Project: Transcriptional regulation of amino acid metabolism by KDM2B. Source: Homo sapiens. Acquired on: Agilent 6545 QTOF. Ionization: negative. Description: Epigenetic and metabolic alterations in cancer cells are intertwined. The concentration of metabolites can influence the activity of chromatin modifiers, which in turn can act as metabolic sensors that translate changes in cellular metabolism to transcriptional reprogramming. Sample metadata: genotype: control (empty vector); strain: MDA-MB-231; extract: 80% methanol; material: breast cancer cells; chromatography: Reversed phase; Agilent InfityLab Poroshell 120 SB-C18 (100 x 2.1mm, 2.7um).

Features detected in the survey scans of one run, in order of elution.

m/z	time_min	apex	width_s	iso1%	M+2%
268.985	12.41	1.1e5	8	-	-
466.998	12.41	7.5e4	7	-	-
283.001	12.42	8.7e4	51	-	-
344.979	12.43	1.4e5	6	-	-
96.968	12.44	3.5e5	5	-	-
280.983	12.44	1.5e5	10	6	-
370.995	12.44	1.2e5	9	-	-
206.016	12.44	5.8e4	4	-	-
243.006	12.44	4.7e4	25	-	-
381.018	12.46	9.1e4	30	-	-
289.106	12.46	5.6e4	3	-	-
240.990	12.49	1.7e5	15	-	-
473.193	12.49	1.7e5	11	27	9
213.149	12.49	1.1e5	4	-	-
206.049	12.49	4.8e4	4	-	-
285.171	12.49	4.6e4	19	28	-
201.022	12.49	3.6e4	16	-	-
238.072	12.50	8.7e4	5	-	-
287.151	12.50	6.0e4	7	-	-
491.054	12.50	5.1e4	9	-	-
493.013	12.52	6.8e4	53	-	-
453.016	12.53	1.8e5	7	16	-
281.143	12.53	9.0e4	4	-	-
351.157	12.53	8.3e4	5	19	-
244.985	12.53	5.6e4	5	-	-
348.060	12.53	4.1e4	99	-	-
521.008	12.53	3.6e4	6	-	-
275.058	12.54	3.2e5	106	-	-
173.027	12.54	1.3e5	36	-	-
449.024	12.54	1.1e5	7	-	-
305.151	12.54	5.3e4	2	-	-
551.017	12.54	4.3e4	52	-	-
523.024	12.55	4.5e4	3	-	-
231.160	12.55	3.7e4	5	-	-
379.001	12.56	1.7e5	94	-	-
199.133	12.56	1.3e5	5	12	-
360.994	12.56	1.3e5	6	-	-
269.139	12.56	1.0e5	5	11	-
186.998	12.56	6.7e4	10	-	-
206.016	12.56	5.9e4	5	-	-
269.002	12.56	5.6e4	24	-	-
489.038	12.56	5.4e4	22	-	-
297.134	12.57	4.0e4	5	-	-
371.015	12.58	1.0e5	7	-	-
288.992	12.58	9.4e4	14	-	-
368.999	12.59	1.4e5	7	-	-
332.998	12.59	1.2e5	59	-	-
393.018	12.59	9.4e4	94	-	-
417.214	12.60	1.3e5	4	25	-
245.002	12.62	5.1e4	6	-	-
286.202	12.63	4.4e4	4	-	-
367.019	12.64	1.2e5	94	-	-
464.187	12.64	8.1e4	4	27	-
512.270	12.64	6.2e4	6	28	-
338.989	12.65	1.7e5	12	-	-
344.979	12.65	1.2e5	7	-	-
399.026	12.65	1.2e5	3	-	-
370.995	12.65	1.0e5	2	-	-
871.496	12.65	9.3e4	4	51	36
347.244	12.65	6.3e4	5	-	-
201.113	12.65	6.0e4	5	-	-
523.024	12.65	5.9e4	4	-	-
311.132	12.65	5.6e4	10	-	-
206.050	12.66	6.1e4	9	-	-
310.994	12.66	6.1e4	17	-	-
161.044	12.66	5.5e4	6	-	-
433.011	12.67	1.8e5	165	-	-
389.005	12.67	1.5e5	132	-	-
488.999	12.67	4.4e4	6	-	-
573.059	12.67	4.2e4	4	27	-
451.039	12.68	2.1e5	121	-	-
449.006	12.68	1.2e5	8	-	-
371.015	12.68	1.1e5	3	-	-
259.155	12.68	8.0e4	5	-	-
445.032	12.68	7.6e4	8	-	-
374.990	12.70	1.6e5	59	-	-
268.985	12.70	5.2e4	5	-	-
320.998	12.72	1.3e5	8	-	-
201.149	12.72	8.0e4	4	-	-
517.031	12.72	5.1e4	45	-	-
242.943	12.72	4.2e4	116	-	-
403.234	12.72	3.9e4	5	-	-
312.991	12.73	7.7e4	67	-	-
438.026	12.73	3.7e4	96	-	-
376.985	12.74	1.6e5	37	11	-
272.187	12.74	8.8e4	5	-	-
303.182	12.74	5.9e4	5	-	-
549.001	12.74	4.3e4	22	-	-
280.984	12.75	8.0e4	7	-	-
573.019	12.75	4.6e4	6	-	-
209.154	12.76	1.1e5	4	12	-
331.001	12.76	8.9e4	11	-	-
298.993	12.77	1.3e5	6	-	-
402.045	12.77	4.7e4	107	-	-
293.045	12.77	4.3e4	5	-	-
395.015	12.78	9.4e4	122	-	-
244.001	12.78	5.1e4	7	-	-
310.994	12.79	5.3e4	33	-	-
553.014	12.79	4.1e4	4	-	-
317.003	12.80	9.3e4	97	-	-
318.068	12.80	8.4e4	114	-	-
493.049	12.80	7.5e4	14	-	-
162.981	12.80	5.3e4	20	-	-
271.192	12.80	4.0e4	9	-	-
325.009	12.81	1.2e5	91	-	-
252.990	12.81	4.2e4	17	-	-
399.009	12.82	1.0e5	7	-	-
199.016	12.82	6.0e4	6	15	-
285.171	12.83	5.6e4	6	-	-
506.179	12.83	4.5e4	10	32	-
431.033	12.84	1.1e5	4	-	-
549.001	12.84	4.5e4	5	-	-
423.008	12.85	3.2e5	123	15	-
397.030	12.85	9.1e4	6	-	-
297.147	12.85	5.2e4	8	-	-
287.150	12.85	4.3e4	5	-	-
498.170	12.86	4.6e4	5	27	-
293.003	12.86	4.4e4	7	-	-
399.202	12.86	3.9e4	5	-	-
257.176	12.88	6.0e4	7	21	-
288.182	12.88	5.7e4	4	-	-
507.343	12.88	5.4e4	3	-	-
311.013	12.88	5.0e4	11	-	-
392.004	12.88	3.8e4	96	-	-
485.360	12.89	2.7e5	3	23	-
401.005	12.89	1.8e5	86	-	-
356.998	12.89	1.4e5	70	-	-
300.135	12.89	1.3e5	4	-	-
339.006	12.89	1.1e5	17	-	-
427.020	12.89	9.8e4	100	13	-
327.007	12.89	9.4e4	15	-	-
493.049	12.89	8.6e4	10	-	-
559.041	12.89	8.6e4	59	-	-
348.201	12.89	8.6e4	6	-	-
372.134	12.89	7.8e4	5	-	-
340.153	12.89	6.5e4	4	-	-
388.106	12.89	6.3e4	3	-	-
302.131	12.89	5.0e4	3	-	-
225.149	12.89	4.9e4	4	-	-
195.810	12.89	4.5e4	10	-	-
197.807	12.89	4.2e4	10	-	-
455.015	12.91	2.9e5	120	-	-
465.018	12.91	2.0e5	133	-	-
144.991	12.91	1.4e5	347	-	-
369.035	12.91	1.4e5	21	-	-
429.036	12.91	1.4e5	109	-	-
479.033	12.91	1.3e5	107	20	-
461.044	12.91	9.3e4	65	-	-
229.009	12.91	5.4e4	9	-	-
549.037	12.91	5.3e4	10	-	-
871.496	12.92	3.3e5	4	45	36
437.023	12.92	2.9e5	125	-	-
469.029	12.92	2.7e5	113	-	-
419.033	12.92	2.2e5	138	16	-
495.028	12.92	1.2e5	129	-	-
365.004	12.92	9.8e4	80	-	-
230.054	12.92	9.1e4	75	-	-
279.053	12.92	8.0e4	13	-	-
406.021	12.92	5.3e4	99	-	-
127.000	12.92	5.1e4	380	-	-
573.019	12.92	5.0e4	22	-	-
555.029	12.92	4.8e4	60	26	-
605.064	12.92	4.0e4	6	-	-
96.959	12.93	3.3e5	6	-	-
408.992	12.93	2.0e5	105	-	-
447.027	12.93	1.7e5	128	-	-
385.011	12.93	1.5e5	149	-	-
403.002	12.93	1.4e5	105	-	-
368.998	12.93	1.3e5	6	-	-
413.005	12.93	1.0e5	139	22	-
499.004	12.93	8.2e4	53	-	-
509.043	12.93	7.0e4	83	-	-
517.031	12.93	6.6e4	8	-	-
541.050	12.93	5.9e4	66	23	-
238.037	12.93	3.7e4	15	-	-
347.197	12.94	1.3e5	4	-	-
425.025	12.94	9.2e4	122	-	-
349.011	12.94	7.8e4	43	-	-
120.044	12.95	4.5e4	5	-	-
197.003	12.96	3.9e4	14	-	-
193.099	12.99	1.8e5	7	-	-
431.033	12.99	1.2e5	9	-	-
251.054	12.99	7.6e4	13	-	-
509.024	13.00	8.0e4	5	-	-
252.990	13.00	7.1e4	15	-	-
517.012	13.00	6.7e4	7	-	-
309.171	13.00	6.3e4	5	-	-
287.186	13.00	4.1e4	6	-	-
597.039	13.00	3.9e4	36	-	-
583.023	13.00	3.8e4	10	-	-
459.027	13.02	8.2e4	29	-	-
531.245	13.02	4.7e4	4	-	-
615.029	13.02	3.8e4	37	-	-
301.166	13.03	1.4e5	4	23	-
250.994	13.03	9.7e4	3	-	-
127.111	13.03	3.9e4	5	-	-
299.187	13.04	9.2e4	14	-	-
162.981	13.05	5.1e4	11	-	-
259.192	13.05	4.6e4	6	-	-
273.171	13.06	1.9e5	5	14	-
